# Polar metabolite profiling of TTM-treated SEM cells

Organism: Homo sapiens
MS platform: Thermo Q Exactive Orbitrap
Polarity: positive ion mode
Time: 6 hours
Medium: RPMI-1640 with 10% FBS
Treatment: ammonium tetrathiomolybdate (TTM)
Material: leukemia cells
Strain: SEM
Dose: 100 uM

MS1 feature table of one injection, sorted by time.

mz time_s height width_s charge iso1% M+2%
241.155 128 1.5e5 12 - - -
395.996 128 1.4e5 30 - - -
707.597 128 1.4e5 19 - - -
841.652 128 1.2e5 16 - - -
179.127 128 1.1e5 12 - - -
344.228 129 7.1e5 16 - - -
212.165 129 2.8e5 20 - - -
135.102 129 2.8e5 61 - - -
388.395 129 2.2e5 76 - - -
591.405 129 1.9e5 71 - - -
285.181 129 1.3e5 16 - - -
283.175 130 5.5e5 13 - - -
243.183 130 1.5e5 18 - - -
684.204 130 1.5e5 23 - - -
327.202 130 1.4e5 16 - - -
804.552 130 1.3e5 8 - - -
812.700 130 1.2e5 8 - - -
212.129 130 1.2e5 22 - - -
516.010 130 1.1e5 8 - - -
300.202 131 6.6e5 14 - - -
310.249 131 2.6e5 17 - - -
788.676 131 2.0e5 12 - - -
887.566 131 1.9e5 14 - - -
839.564 131 1.8e5 21 1 76 -
814.560 131 1.7e5 19 - - -
198.113 131 1.7e5 50 - - -
855.573 131 1.6e5 9 - - -
237.160 131 1.6e5 13 - - -
702.214 131 1.6e5 16 - - -
118.123 131 1.6e5 32 - - -
539.524 131 1.5e5 13 - - -
365.208 131 1.4e5 30 - - -
422.322 131 1.4e5 16 - - -
678.508 131 1.4e5 9 - - -
717.527 131 1.3e5 9 - - -
136.062 131 1.3e5 31 - - -
371.102 131 1.1e5 16 - - -
222.032 133 5.6e5 10 - - -
302.197 133 5.0e5 10 - - -
284.197 133 2.7e5 84 - - -
